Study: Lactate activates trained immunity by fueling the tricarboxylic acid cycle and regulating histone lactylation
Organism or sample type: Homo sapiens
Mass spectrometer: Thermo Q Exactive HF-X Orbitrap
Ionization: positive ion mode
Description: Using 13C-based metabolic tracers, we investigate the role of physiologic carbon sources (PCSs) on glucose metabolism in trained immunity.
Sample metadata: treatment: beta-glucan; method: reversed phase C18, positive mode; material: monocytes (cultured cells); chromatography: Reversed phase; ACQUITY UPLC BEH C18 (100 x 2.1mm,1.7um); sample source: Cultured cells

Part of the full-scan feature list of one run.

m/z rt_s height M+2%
858.5256 493 1.2e4 -
939.9253 493 1.0e4 -
752.3989 493 9.1e3 -
859.6016 493 8.3e3 -
889.6517 493 7.9e3 -
734.9201 493 7.8e3 -
792.3882 493 7.4e3 -
907.7156 493 2.9e4 -
907.3141 493 2.6e4 -
756.4292 493 2.0e4 -
1016.9971 493 9.5e3 -
1025.1139 493 9.2e3 -
911.2658 493 9.2e3 -
1002.3397 493 8.4e3 -
702.3975 493 7.1e3 -
703.4021 493 7.0e3 -
1023.9964 494 1.0e4 -
1002.1043 494 9.7e3 -
984.5023 494 9.4e3 -
828.6646 494 8.0e3 -
1030.5858 494 6.8e3 -
658.2879 494 6.6e3 -
798.4287 494 3.1e4 -
908.1165 494 1.7e4 -
1009.6961 494 1.1e4 -
968.3868 495 8.6e3 -
735.2545 495 7.3e3 -
1024.5863 495 1.8e4 -
975.4994 495 9.4e3 -
1024.1160 495 8.4e3 -
965.7145 495 8.1e3 -
939.2897 495 5.5e4 -
907.5218 495 4.9e4 -
940.0417 495 3.1e4 -
881.7024 495 1.6e4 -
1025.2308 495 1.2e4 -
839.2777 495 1.2e4 -
675.2747 495 9.7e3 -
960.2167 495 7.5e3 -
910.6564 495 7.2e3 -
947.9361 495 6.5e3 -
972.2783 496 9.8e3 -
970.4964 496 8.6e3 -
996.9493 496 8.0e3 -
939.5403 496 6.8e4 -
939.0387 496 2.8e4 -
908.0263 496 2.3e4 -
1019.2272 496 9.7e3 -
822.6919 496 9.3e3 -
832.9648 496 8.9e3 -
910.8187 496 8.6e3 -
1019.1129 496 8.2e3 -
1047.8426 496 6.9e3 -
641.3261 496 6.4e3 -
939.7911 497 4.8e4 -
1002.5200 497 8.4e3 -
895.3600 497 8.1e3 -
951.9347 497 7.3e3 -
1022.0451 497 6.8e3 -
1008.5804 497 1.9e4 -
908.3135 497 1.3e4 -
1002.4000 497 9.8e3 -
1014.9973 497 7.3e3 -
820.6216 497 6.8e3 -
907.2749 498 4.2e4 -
839.0772 498 1.9e4 -
968.5252 498 1.7e4 -
940.2925 498 1.6e4 -
1022.5250 498 1.5e4 -
831.1259 498 9.4e3 -
1016.3468 498 9.0e3 -
673.5160 498 8.9e3 -
1021.6382 498 7.7e3 -
952.2139 498 7.3e3 -
756.9308 498 7.3e3 -
1046.2326 498 6.2e3 -
907.0235 498 2.5e4 -
762.4153 498 1.7e4 -
1022.4055 498 9.6e3 -
1009.4056 498 8.9e3 -
952.9368 498 8.3e3 -
964.2680 498 7.3e3 -
1014.7566 498 9.5e3 -
1030.3358 498 6.4e3 -
859.5249 499 1.6e4 -
1023.8777 499 1.2e4 -
1048.8468 499 1.1e4 -
1026.7608 499 9.9e3 -
968.1909 499 9.7e3 -
979.7214 499 8.8e3 -
1024.6415 499 8.1e3 -
911.1554 499 7.5e3 -
1021.4672 499 7.5e3 -
1015.2842 499 6.6e3 -
1024.1745 499 2.4e4 -
762.1283 499 2.4e4 -
756.2620 499 1.5e4 -
1042.3555 499 9.0e3 -
948.2229 499 8.8e3 -
1047.5518 499 8.8e3 -
1017.2879 499 1.2e4 -
1024.9964 499 1.2e4 -
1032.7649 500 1.4e4 -
792.3877 500 1.2e4 -
1019.1709 500 1.1e4 -
893.9816 500 1.1e4 -
1025.9376 500 1.1e4 -
830.9584 500 9.2e3 -
887.3058 500 8.1e3 -
968.6084 500 7.6e3 -
712.4779 500 5.1e4 -
886.6379 500 4.5e4 -
888.4815 500 4.2e4 -
959.3278 500 3.6e4 -
838.8768 500 2.7e4 -
907.9161 500 2.4e4 -
952.4920 500 2.1e4 -
1014.8181 500 1.9e4 -
759.8315 500 1.7e4 -
1048.3451 500 1.6e4 -
891.9818 500 1.4e4 -
1030.5858 500 1.3e4 -
1033.1180 500 1.3e4 -
674.4402 500 1.3e4 -
1016.4059 500 1.3e4 -
1026.5238 500 1.3e4 -
1019.4042 500 1.3e4 -
1047.0499 500 1.2e4 -
908.2778 500 1.2e4 -
1022.5859 500 1.1e4 -
1014.4653 500 1.0e4 -
967.4978 500 1.0e4 -
735.0867 500 9.6e3 -
1013.1118 500 9.3e3 -
1018.4634 500 8.9e3 -
1014.2851 500 7.6e3 -
820.5851 500 7.0e3 -
1016.5820 501 2.1e4 -
1016.9350 501 2.0e4 -
887.9817 501 1.9e4 -
650.3658 501 1.9e4 -
760.2618 501 1.9e4 -
1016.5243 501 1.8e4 -
952.0468 501 1.7e4 -
882.1031 501 1.7e4 -
838.6759 501 1.6e4 -
1025.5864 501 1.6e4 -
966.2184 501 1.5e4 -
908.1462 501 1.4e4 -
1048.0948 501 1.4e4 -
672.3144 501 1.4e4 -
967.0525 501 1.4e4 -
1008.6965 501 1.2e4 -
888.2327 501 1.2e4 -
1026.7020 501 1.1e4 -
1020.8176 501 1.1e4 -
1014.5190 501 9.6e3 -
822.4404 501 9.6e3 -
969.4955 501 8.7e3 -
1017.2277 501 8.3e3 -
704.3753 501 8.1e3 -
791.5768 501 6.7e3 -
1015.4644 501 3.0e4 -
1016.6407 501 1.8e4 -
959.6607 501 1.6e4 -
1011.8153 501 1.3e4 -
1009.4606 501 1.3e4 -
1032.6473 501 1.3e4 -
907.1137 501 1.2e4 -
892.3134 501 9.4e3 -
1009.2244 501 9.2e3 -
944.4947 501 8.8e3 -
942.0654 501 8.6e3 -
1013.8153 501 8.2e3 -
1002.2824 502 1.8e4 -
1017.8163 502 1.6e4 -
1010.0505 502 1.5e4 -
1009.8732 502 1.4e4 -
984.5047 502 1.3e4 -
996.9475 502 1.2e4 -
1018.8733 502 9.5e3 -
968.7186 502 8.2e3 -
1024.2905 502 2.5e4 -
887.7312 502 1.6e4 -
1017.5229 502 1.5e4 -
1017.7004 502 1.1e4 -
1020.5231 502 1.1e4 -
887.4799 502 1.1e4 -
1019.5836 502 8.0e3 -
654.3381 502 4.8e4 -
889.1498 502 4.0e4 -
966.2761 502 3.2e4 -
1024.3484 502 2.5e4 -
952.3810 502 2.4e4 -
1009.9343 502 1.8e4 -
1019.2292 502 1.8e4 -
968.2758 502 1.6e4 -
838.4742 502 1.5e4 -
1027.2298 502 1.3e4 -
1019.9372 502 1.3e4 -
1002.1060 502 1.3e4 -
1011.4002 502 1.2e4 -
1019.0506 502 1.2e4 -
959.7168 502 1.2e4 -
1025.9950 502 1.1e4 -
1012.3444 502 1.1e4 -
952.4340 502 9.3e3 -
1022.2319 502 9.0e3 -
1033.2935 502 9.0e3 -
1042.2991 502 9.0e3 -
970.2695 502 7.7e3 -
916.7543 503 1.0e5 -
647.4493 503 6.5e4 -
952.2694 503 2.9e4 -
1032.8239 503 2.1e4 -
1024.6412 503 1.9e4 -
919.7507 503 1.8e4 -
669.4317 503 1.6e4 -
927.7453 503 1.5e4 -
1016.1725 503 1.4e4 -
1011.5199 503 1.4e4 -
925.7467 503 1.3e4 -
967.3850 503 1.3e4 -
1007.9310 503 1.3e4 -
1024.7049 503 8.5e3 -
948.0810 503 7.3e3 -
968.2202 503 7.3e3 -
915.7527 503 9.8e4 -
749.4230 503 2.9e4 -
920.7577 503 2.5e4 -
1023.9981 503 2.2e4 -
645.4336 503 1.9e4 -
657.2349 503 1.9e4 -
1017.5817 503 1.8e4 -
926.9935 503 1.6e4 -
1026.6423 503 1.6e4 -
881.9026 503 1.5e4 -
1024.7603 503 1.3e4 -
960.2727 503 1.2e4 -
1025.9368 503 9.6e3 -
1026.1147 503 8.7e3 -
679.3852 503 8.1e3 -
921.4978 504 6.2e4 -
920.0025 504 3.2e4 -
921.2465 504 2.9e4 -
671.4496 504 2.3e4 -
1025.0561 504 2.2e4 -
681.3863 504 1.7e4 -
952.3246 504 1.1e4 -
663.4146 504 1.1e4 -
692.3770 504 8.3e3 -
1024.0570 504 2.0e4 -
966.9435 504 1.8e4 -
1024.8193 504 1.4e4 -
908.9953 504 1.3e4 -
926.7426 504 1.0e4 -
921.7490 504 6.8e4 -
1018.2253 504 1.2e4 -
1011.8144 504 1.0e4 -
979.8338 504 9.8e3 -
658.2394 504 9.6e3 -
1033.7052 504 8.0e3 -
1013.4040 504 7.7e3 -
1005.2870 504 7.3e3 -
922.2500 505 3.4e4 -
1002.3407 505 2.7e4 -
759.9751 505 2.0e4 -
1009.8147 505 1.8e4 -
1016.9932 505 1.8e4 -
921.0082 505 1.6e4 -
952.5506 505 1.2e4 -
886.1368 505 1.2e4 -
970.4942 505 9.9e3 -
1014.5208 505 9.1e3 -
1023.5855 505 4.3e4 -
760.1182 505 2.8e4 -
1024.4686 505 1.6e4 -
1010.1093 505 1.4e4 -
1008.6400 505 1.2e4 -
1015.2912 505 9.5e3 -
886.9719 506 2.6e4 -
927.2440 506 2.5e4 -
950.2697 506 2.4e4 -
1009.6376 506 1.6e4 -
1007.9908 506 1.4e4 -
925.4944 506 1.4e4 -
1012.7589 506 1.3e4 -
1007.5194 506 1.1e4 -
922.7501 506 1.1e4 -
968.1654 506 1.1e4 -
979.5011 506 9.8e3 -
691.3280 506 7.9e3 -
920.2545 506 4.0e4 -
674.3291 506 2.5e4 -
1025.2325 506 2.3e4 -
818.4041 506 2.3e4 -
1022.2315 506 2.1e4 -
1020.3455 506 1.2e4 -
966.8862 506 1.1e4 -
1048.8435 506 1.1e4 -
967.1639 506 1.0e4 -
704.4125 506 1.0e4 -
1012.4031 506 9.9e3 -
1015.5835 506 5.6e4 -
658.2881 506 3.3e4 36
886.3036 506 2.9e4 -
1008.4624 506 2.4e4 -
1014.6940 506 1.4e4 -
1020.7602 506 1.3e4 -
1017.6415 506 1.1e4 -
1024.8801 506 1.1e4 -
961.4953 506 8.7e3 -
954.2657 506 6.3e3 -
944.5238 507 8.5e4 -
656.3193 507 5.0e4 -
966.3868 507 4.8e4 -
886.4708 507 4.1e4 -
944.0229 507 4.0e4 -
949.7685 507 2.8e4 -
674.3636 507 2.6e4 -
691.2934 507 2.6e4 -
690.3241 507 2.3e4 -
1002.2841 507 2.1e4 -
1002.2242 507 1.8e4 -
949.5187 507 1.8e4 -
1016.2295 507 1.7e4 -
1012.5214 507 1.5e4 -
1002.1657 507 1.4e4 -
915.6309 507 1.2e4 -
1014.8759 507 1.2e4 -
672.3491 507 1.2e4 -
948.2691 507 1.2e4 -
1024.9391 507 1.2e4 -
962.0314 507 1.1e4 -
664.2754 507 1.0e4 -
1018.4619 507 9.6e3 -
968.3279 507 9.5e3 -
660.4893 507 9.4e3 -
1020.6384 507 8.5e3 -
1015.1670 507 8.4e3 -
967.6079 507 7.3e3 -
944.2734 507 7.6e4 -
1008.1097 507 3.4e4 -
1025.2917 507 2.4e4 -
959.1600 507 1.8e4 -
984.5027 507 1.7e4 -
642.3380 507 1.4e4 -
1034.7043 507 1.3e4 -
1027.7597 507 1.1e4 -
891.1466 507 1.1e4 -
770.5120 507 1.1e4 -
1032.5852 507 1.0e4 -
1026.5214 507 9.4e3 -
1018.2901 507 9.0e3 -
1009.5799 508 1.5e4 -
996.9495 508 1.3e4 -
700.4562 508 1.8e4 -
953.7695 508 1.5e4 -
952.2151 508 1.4e4 -
975.3889 508 1.2e4 -
1013.2292 508 1.1e4 -
955.7656 508 1.0e4 -
1026.1739 508 1.0e4 -
1041.5382 508 1.0e4 -
1014.5769 508 1.0e4 -
707.2823 508 1.4e5 11
1016.1126 508 3.0e4 -
908.9965 508 1.4e4 -
950.5202 508 1.3e4 -
653.3277 508 1.1e4 -
945.5265 508 1.1e4 -
962.2845 508 9.2e3 -
1023.1158 509 5.7e4 -
841.5497 509 3.6e4 -
1032.8840 509 3.2e4 -
959.4939 509 2.6e4 -
674.3039 509 2.5e4 -
1016.8166 509 2.0e4 57
706.2411 509 1.7e4 -
968.4970 509 1.6e4 -
705.2330 509 1.5e4 -
966.2175 509 1.5e4 -
1009.9912 509 1.5e4 -
695.2038 509 1.5e4 -
1010.5221 509 1.5e4 -
686.3293 509 1.3e4 -
968.2773 509 1.3e4 -
970.1649 509 1.2e4 -
746.3858 509 1.2e4 -
1021.8214 509 1.1e4 -
679.2567 509 1.1e4 -
967.4960 509 1.0e4 -
970.2174 509 9.2e3 -
670.3352 509 9.0e3 -
692.2970 509 9.0e3 -
980.0455 509 8.6e3 -
967.6652 509 7.9e3 -
1008.2859 509 3.3e4 -
1022.8781 509 1.7e4 -
968.3866 509 1.7e4 -
